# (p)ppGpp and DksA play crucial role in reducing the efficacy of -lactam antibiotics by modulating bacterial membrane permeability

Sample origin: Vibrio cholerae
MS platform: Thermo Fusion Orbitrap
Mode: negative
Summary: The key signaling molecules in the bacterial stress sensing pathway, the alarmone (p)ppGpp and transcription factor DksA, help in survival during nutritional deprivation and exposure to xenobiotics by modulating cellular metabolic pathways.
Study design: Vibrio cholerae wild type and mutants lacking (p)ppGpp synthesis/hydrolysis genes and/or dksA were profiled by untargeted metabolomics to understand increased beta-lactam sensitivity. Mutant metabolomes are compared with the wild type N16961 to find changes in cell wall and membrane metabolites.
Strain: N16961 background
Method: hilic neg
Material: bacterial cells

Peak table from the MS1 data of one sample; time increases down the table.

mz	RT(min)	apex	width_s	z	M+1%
594.9900	7.43	5.2e4	16	-	-
937.0016	7.43	5.1e4	7	-	-
914.9870	7.43	5.1e4	9	2	91
903.5088	7.43	4.9e4	11	-	-
825.9768	7.43	4.9e4	12	-	-
862.5070	7.43	4.8e4	9	-	-
194.9887	7.43	4.8e4	19	-	-
925.0192	7.43	4.7e4	7	-	-
720.0112	7.43	4.6e4	9	-	-
843.0166	7.43	4.5e4	12	-	-
996.9900	7.43	4.2e4	11	-	-
142.9959	7.43	4.1e4	39	-	-
954.0401	7.43	4.1e4	5	-	-
751.4824	7.43	3.9e4	12	-	-
866.9780	7.43	3.9e4	11	2	58
304.9605	7.43	3.9e4	9	-	-
944.5104	7.43	3.8e4	7	-	-
773.4961	7.43	3.8e4	11	-	-
166.9937	7.43	3.7e4	23	-	-
679.0101	7.43	3.7e4	9	-	-
732.4939	7.43	3.6e4	12	-	-
676.9935	7.43	3.4e4	11	-	-
82.0031	7.43	3.3e4	16	-	-
609.4891	7.43	3.2e4	14	-	-
913.0386	7.43	3.2e4	11	-	-
797.5448	7.43	3.1e4	9	-	-
691.4923	7.43	3.1e4	11	2	80
879.5467	7.43	3.0e4	9	-	-
756.0399	7.43	3.0e4	11	-	-
920.5484	7.43	2.9e4	11	-	-
994.9551	7.43	2.9e4	14	-	-
691.2087	7.43	2.9e4	11	-	-
306.4461	7.43	2.9e4	14	-	-
802.5170	7.43	2.8e4	9	-	-
225.1109	7.43	2.8e4	19	-	-
767.9792	7.43	2.7e4	11	-	-
942.9989	7.43	2.6e4	14	-	-
961.5488	7.43	2.6e4	11	-	-
814.4980	7.43	2.5e4	9	-	-
761.5149	7.43	2.4e4	7	-	-
610.9882	7.43	2.3e4	11	-	-
802.9536	7.43	2.2e4	18	-	-
143.9912	7.43	2.1e4	37	-	-
804.4654	7.43	2.0e4	14	-	-
512.9724	7.43	1.9e4	14	-	-
686.5196	7.43	1.9e4	11	-	-
617.2248	7.43	1.9e4	12	-	-
200.9725	7.43	1.8e4	17	-	-
666.9426	7.43	1.8e4	19	-	-
484.9774	7.43	1.8e4	19	-	-
223.9092	7.43	1.7e4	14	-	-
389.0607	7.43	1.7e4	14	-	-
658.9768	7.43	1.7e4	16	-	-
546.9623	7.43	1.7e4	16	-	-
913.5403	7.43	1.7e4	9	-	-
595.4918	7.43	1.6e4	11	-	-
599.9628	7.43	1.5e4	16	-	-
222.1365	7.43	1.4e4	16	-	-
850.5266	7.46	5.5e4	11	-	-
768.5234	7.46	5.5e4	7	-	-
836.9770	7.46	5.5e4	9	-	-
645.0162	7.46	5.4e4	9	-	-
895.0197	7.46	5.3e4	9	-	-
702.9713	7.46	5.2e4	14	-	-
746.9870	7.46	4.7e4	7	-	-
932.5304	7.46	4.5e4	7	-	-
833.4855	7.46	4.3e4	11	-	-
803.9636	7.46	4.3e4	12	-	-
446.9820	7.46	4.2e4	19	-	-
705.9858	7.46	3.7e4	9	-	-
222.9779	7.46	3.1e4	18	-	-
141.0689	7.46	2.5e4	17	-	-
141.0538	7.46	2.5e4	18	-	-
140.9853	7.46	2.3e4	19	-	-
303.6101	7.46	2.1e4	16	-	-
141.0868	7.46	2.1e4	18	-	-
140.9796	7.46	1.9e4	12	-	-
126.9834	7.46	1.9e4	21	-	-
141.2010	7.46	1.9e4	9	-	-
222.9885	7.46	1.9e4	11	-	-
528.9672	7.46	1.8e4	18	-	-
141.0417	7.46	1.7e4	7	-	-
716.9969	7.49	4.9e4	9	-	-
304.9560	7.49	4.6e4	9	-	-
322.9953	7.49	4.3e4	9	-	-
582.9804	7.49	3.9e4	11	-	-
664.9843	7.49	3.6e4	11	-	-
828.9893	7.49	2.8e4	9	-	-
658.9551	7.49	2.8e4	12	-	-
446.9639	7.49	2.6e4	19	-	-
576.9524	7.49	2.5e4	7	-	-
140.9139	7.49	2.4e4	18	-	-
266.9631	7.49	2.3e4	19	-	-
729.9757	7.49	2.2e4	16	-	-
140.9164	7.49	2.2e4	18	-	-
428.9772	7.49	2.1e4	7	-	-
822.9847	7.49	1.4e4	16	-	-
320.9712	7.52	4.3e4	23	-	-
368.9769	7.52	3.8e4	11	-	-
630.9602	7.52	2.8e4	5	-	-
688.9455	7.52	2.5e4	5	-	-
494.9491	7.52	2.1e4	5	-	-
141.0558	7.52	1.8e4	23	-	-
548.9572	7.52	1.7e4	9	-	-
204.9707	7.55	3.1e4	7	-	-
286.9739	7.55	2.7e4	5	-	-
264.9709	7.55	9.6e3	11	-	-
344.9584	7.58	4.7e4	11	-	-
566.9228	7.58	1.2e4	11	-	-
630.9030	7.58	8.9e3	7	-	-
248.9396	7.58	8.8e3	14	-	-
646.9342	7.58	7.9e3	9	-	-
704.9189	7.58	7.1e3	12	-	-
156.9650	7.58	7.1e3	7	-	-
264.9535	7.58	6.7e3	18	-	-
648.9262	7.58	6.7e3	9	-	-
299.0064	7.58	6.4e3	18	-	-
500.9515	7.58	5.8e3	9	-	-
119.9468	7.61	1.8e4	35	-	-
524.9387	7.61	1.6e4	20	-	-
302.9479	7.61	1.6e4	16	-	-
118.9516	7.61	1.5e4	21	-	-
222.9368	7.61	1.5e4	11	-	-
484.9197	7.61	1.2e4	11	-	-
304.9400	7.61	1.0e4	7	-	-
564.9309	7.61	9.9e3	11	-	-
418.9485	7.61	9.7e3	14	-	-
442.9092	7.61	6.7e3	16	-	-
466.8965	7.61	5.8e3	14	-	-
540.9698	7.61	5.4e3	7	-	-
344.9321	7.61	5.0e3	16	-	-
134.0471	7.64	4.2e4	11	-	-
220.9447	7.64	2.3e4	21	-	-
442.9355	7.64	1.8e4	23	-	-
320.9140	7.64	1.8e4	19	-	-
402.9169	7.64	1.3e4	11	-	-
582.8971	7.64	1.0e4	14	-	-
482.9280	7.64	9.9e3	18	-	-
360.9065	7.64	7.4e3	14	-	-
548.8999	7.64	6.9e3	14	-	-
124.0421	7.64	6.6e3	7	-	-
207.0463	7.64	6.5e3	7	-	-
580.9049	7.64	6.3e3	25	-	-
664.9001	7.64	6.3e3	11	-	-
117.9756	7.64	6.1e3	27	-	-
278.9034	7.64	5.9e3	25	-	-
558.8537	7.64	5.4e3	11	-	-
638.8067	7.64	5.2e3	21	-	-
404.9143	7.64	5.0e3	12	-	-
296.9269	7.64	4.8e3	9	-	-
458.9668	7.67	1.4e4	19	-	-
418.8908	7.67	1.3e4	28	-	-
400.9249	7.67	1.3e4	19	-	-
115.0035	7.67	1.2e4	120	-	-
500.8940	7.67	1.2e4	19	-	-
298.9318	7.67	1.2e4	19	-	-
74.9617	7.67	1.2e4	27	-	-
598.8714	7.67	1.1e4	25	-	-
434.9223	7.67	8.9e3	32	-	-
622.8328	7.67	7.0e3	9	-	-
540.8865	7.67	6.5e3	12	-	-
380.9350	7.67	6.1e3	28	-	-
296.9527	7.67	5.9e3	34	-	-
346.9284	7.67	5.3e3	41	-	-
113.0606	7.67	5.1e3	12	-	-
336.9453	7.70	1.8e4	19	-	-
132.8677	7.70	8.6e3	73	-	-
376.8804	7.70	8.6e3	30	-	-
614.8455	7.70	7.2e3	48	-	-
312.9008	7.70	6.6e3	25	-	-
662.9080	7.70	6.3e3	11	-	-
180.0877	7.70	6.2e3	257	-	-
196.9001	7.70	6.1e3	27	-	-
332.0592	7.70	6.0e3	11	-	-
384.8936	7.70	5.8e3	21	-	-
72.9929	7.70	5.2e3	7	-	-
322.9111	7.70	5.0e3	19	-	-
478.9120	7.70	4.8e3	14	-	-
121.0293	7.73	5.0e4	14	-	-
540.9126	7.73	1.2e4	30	-	-
254.9422	7.73	1.1e4	43	-	-
240.9079	7.73	9.0e3	35	-	-
302.8905	7.73	7.2e3	21	-	-
354.9166	7.73	6.6e3	55	-	-
280.9274	7.73	6.6e3	188	-	-
420.8886	7.73	6.0e3	30	-	-
362.9304	7.73	4.7e3	11	-	-
360.9324	7.75	2.7e4	35	-	-
390.2945	7.75	2.6e4	113	-	-
238.9108	7.75	2.2e4	34	-	-
352.9192	7.75	1.7e4	53	-	-
318.9218	7.75	1.6e4	39	-	-
498.9021	7.75	8.0e3	25	-	-
518.8652	7.75	7.1e3	35	-	-
375.2755	7.75	6.9e3	87	-	-
171.0063	7.75	6.8e3	66	-	-
169.0869	7.75	6.3e3	161	-	-
214.8663	7.75	6.1e3	25	-	-
494.8208	7.75	5.4e3	28	-	-
230.8976	7.75	5.2e3	41	-	-
122.0358	7.75	5.1e3	14	-	-
376.9637	7.78	1.8e4	39	-	-
338.8852	7.78	1.0e4	25	-	-
450.8963	7.78	9.9e3	48	-	-
146.0457	7.78	9.1e3	58	-	-
474.8575	7.78	8.4e3	27	-	-
396.9089	7.78	6.6e3	50	-	-
556.8605	7.78	6.1e3	25	-	-
270.2158	7.78	5.2e3	144	-	-
394.8463	7.78	5.1e3	23	-	-
452.8937	7.78	4.9e3	73	-	-
278.9293	7.81	4.5e4	151	-	-
434.8647	7.81	1.4e4	55	-	-
516.8678	7.81	1.1e4	25	-	-
276.9499	7.81	4.9e3	39	-	-
259.0226	7.84	1.6e4	67	-	-
176.8433	7.84	1.4e4	32	-	-
556.8864	7.84	8.6e3	43	-	-
229.0120	7.84	8.0e3	55	-	-
279.2331	7.84	5.5e3	50	-	-
274.8874	7.84	5.2e3	34	-	-
92.9278	7.87	3.7e4	110	-	-
236.9186	7.87	2.2e4	115	-	-
241.2174	7.87	1.1e4	348	-	-
180.8399	7.87	1.0e4	32	-	-
416.8989	7.87	9.2e3	39	-	-
328.8747	7.87	7.9e3	62	-	-
638.8896	7.87	6.2e3	46	-	-
696.8485	7.87	5.0e3	21	-	-
336.8880	7.90	1.9e4	50	-	-
78.9589	7.90	1.4e4	110	-	-
458.9095	7.90	1.3e4	55	-	-
392.8545	7.90	1.0e4	39	-	-
294.8773	7.90	9.3e3	35	-	-
508.7976	7.90	7.2e3	76	-	-
314.8407	7.90	6.6e3	66	-	-
596.8790	7.90	5.6e3	35	-	-
375.2485	7.90	5.1e3	64	-	-
494.8862	7.90	5.1e3	48	-	-
356.8905	7.90	4.9e3	21	-	-
94.9249	7.93	2.4e4	105	-	-
294.9605	7.93	1.7e4	158	-	-
220.8873	7.93	7.1e3	48	-	-
154.9282	7.93	7.0e3	76	-	-
436.8624	7.93	5.9e3	78	-	-
372.8644	7.93	5.8e3	53	-	-
492.8239	7.93	5.3e3	34	-	-
434.2663	7.96	2.4e4	186	-	-
400.8675	7.96	6.2e3	76	-	-
474.7999	7.96	6.0e3	66	-	-
134.0471	7.99	4.3e4	28	-	-
338.9890	7.99	2.0e4	129	-	-
474.9407	7.99	8.5e3	48	-	-
148.0614	7.99	5.2e3	37	-	-
592.7982	7.99	4.8e3	25	-	-
130.0872	8.02	2.4e4	97	-	-
191.0197	8.02	7.7e3	32	-	-
143.9154	8.02	5.8e3	112	-	-
534.8394	8.02	5.8e3	78	-	-
118.9181	8.02	5.8e3	78	-	-
556.8030	8.02	5.5e3	44	-	-
426.8518	8.02	5.2e3	99	-	-
428.8491	8.02	4.9e3	35	-	-
101.0242	8.05	4.5e4	7	-	-
212.8741	8.05	9.2e3	120	-	-
282.2521	8.05	8.0e3	204	-	-
312.8435	8.05	7.8e3	43	-	-
312.8487	8.05	7.5e3	44	-	-
171.0663	8.05	6.0e3	16	-	-
590.8022	8.08	6.1e3	43	-	-
403.3068	8.08	5.2e3	87	-	-
473.2184	8.11	2.4e4	159	-	-
412.8829	8.11	8.5e3	30	-	-
378.9044	8.11	7.1e3	58	-	-
130.9571	8.11	5.6e3	23	-	-
572.7771	8.11	4.9e3	48	-	-
154.0621	8.14	1.4e4	58	-	-
510.8601	8.14	6.0e3	44	-	-
380.8893	8.14	5.7e3	30	-	-
140.0352	8.14	5.2e3	39	-	-
257.2399	8.14	4.8e3	90	-	-
98.9667	8.17	4.7e4	43	-	-
134.8945	8.17	4.1e4	459	-	-
532.8420	8.17	1.2e4	60	-	-
232.8374	8.17	7.9e3	57	-	-
486.8156	8.17	6.3e3	83	-	-
135.0310	8.17	5.6e3	37	-	-
151.0512	8.17	5.4e3	16	-	-
82.0296	8.17	5.0e3	39	-	-
474.2217	8.20	9.2e3	58	-	-
232.9755	8.20	8.8e3	115	-	-
314.9059	8.20	8.7e3	74	-	-
388.8384	8.20	7.9e3	71	-	-
135.8946	8.20	6.7e3	250	-	-
214.9495	8.20	6.1e3	50	-	-
410.8203	8.20	5.8e3	83	-	-
330.8720	8.20	5.7e3	46	-	-
134.8648	8.20	5.7e3	136	-	-
514.8759	8.20	5.3e3	80	-	-
310.8513	8.23	1.2e4	184	-	-
166.0509	8.23	8.5e3	57	-	-
490.8314	8.23	7.4e3	73	-	-
272.9135	8.23	5.4e3	58	-	-
116.0715	8.26	1.9e4	547	-	-
444.8232	8.26	6.9e3	310	-	-
606.7757	8.26	6.7e3	43	-	-
334.8958	8.29	1.5e4	261	-	-
159.1138	8.29	8.3e3	9	-	-
370.8907	8.29	7.4e3	167	-	-
148.0515	8.29	5.9e3	23	-	-
412.8178	8.29	5.2e3	50	-	-
225.1861	8.32	7.0e3	138	-	-
84.0089	8.32	6.2e3	34	-	-
158.1266	8.32	5.2e3	51	-	-
542.7427	8.32	4.8e3	12	-	-
134.0470	8.35	3.9e4	7	-	-
376.9063	8.35	2.3e4	475	-	-
256.8820	8.35	1.1e4	126	-	-
248.8688	8.35	5.3e3	191	-	-
584.7927	8.35	4.8e3	21	-	-
368.8932	8.38	1.7e4	506	-	-
328.8174	8.38	1.3e4	234	-	-
630.8193	8.38	7.4e3	51	-	-
510.7947	8.38	6.1e3	122	-	-
218.0065	8.38	5.4e3	57	-	-
165.0192	8.40	2.5e4	386	-	-
352.8619	8.40	2.3e4	455	-	-
114.0559	8.40	6.5e3	184	-	-
135.0309	8.40	5.4e3	23	-	-
270.9161	8.46	1.3e4	704	-	-
490.7740	8.46	6.7e3	255	-	-
177.0920	8.46	5.6e3	197	-	-
290.8614	8.49	7.7e3	57	-	-
130.0409	8.49	5.2e3	80	-	-
452.8183	8.49	5.0e3	55	-	-
346.9283	8.49	4.9e3	67	-	-
219.0308	8.52	2.0e4	11	-	-
203.0569	8.52	1.3e4	12	-	-
245.0547	8.52	6.6e3	14	-	-
230.0759	8.52	6.6e3	14	-	-
243.0754	8.55	3.1e4	12	-	-
227.1014	8.55	2.1e4	14	-	-
246.0499	8.55	9.3e3	12	-	-
134.9444	8.55	5.7e3	12	-	-
178.8429	8.58	1.6e4	301	-	-
134.0471	8.61	3.8e4	27	-	-
131.0824	8.61	1.8e4	14	-	-
271.0816	8.61	8.4e3	19	-	-
247.0371	8.61	7.3e3	14	-	-
129.0192	8.61	6.0e3	129	-	-
215.0328	8.61	5.1e3	87	-	-
255.1076	8.64	8.0e3	16	-	-
306.8353	8.67	7.5e3	50	-	-
194.9059	8.67	6.6e3	106	-	-
213.1860	8.67	5.2e3	372	-	-
101.0242	8.70	4.7e4	55	-	-
330.8147	8.70	9.9e3	222	-	-
378.8856	8.70	8.2e3	131	-	-
322.7440	8.70	4.9e3	14	-	-
194.9466	8.73	1.6e4	177	-	-
210.9316	8.73	6.3e3	110	-	-
221.0668	8.73	5.2e3	78	-	-
387.2755	8.76	6.3e3	120	-	-
384.7839	8.76	6.1e3	159	-	-
374.2451	8.79	2.0e4	159	1	20
170.9021	8.79	9.9e3	97	-	-
120.0565	8.79	5.8e3	90	-	-
418.3258	8.82	1.1e4	113	-	-
139.0512	8.82	5.0e3	34	-	-
432.8727	8.85	8.1e3	94	-	-
172.1059	8.85	5.5e3	51	-	-
117.9547	8.85	4.9e3	145	-	-
230.8403	8.88	1.0e4	172	-	-
124.0515	8.88	4.9e3	43	-	-
392.9378	8.91	1.3e4	330	-	-
435.2697	8.91	6.4e3	135	-	-
246.8716	8.94	7.2e3	147	-	-
141.0920	8.94	5.5e3	154	-	-
484.7582	8.94	5.4e3	27	-	-
254.8848	8.97	2.7e4	305	-	-
74.0246	8.97	1.3e4	198	-	-
540.7455	8.97	7.2e3	18	-	-
87.0449	8.97	6.3e3	452	-	-
139.0229	9.00	1.6e4	448	-	-
155.0713	9.00	6.9e3	92	-	-
135.0310	9.00	5.3e3	14	-	-
238.8011	9.00	4.9e3	57	-	-
236.8613	9.02	9.8e3	255	-	-
318.8644	9.02	8.9e3	147	-	-
264.9136	9.02	5.3e3	161	-	-
106.0409	9.05	2.7e4	344	-	-
408.8283	9.05	9.5e3	147	-	-
205.1598	9.05	6.4e3	140	-	-
123.0198	9.05	5.0e3	12	-	-
346.8460	9.08	9.1e3	119	-	-
180.8399	9.08	8.0e3	25	-	-
112.9991	9.08	5.6e3	121	-	-
134.0470	9.11	3.6e4	9	-	-
82.0296	9.11	6.0e3	27	-	-
514.8184	9.11	5.9e3	124	-	-
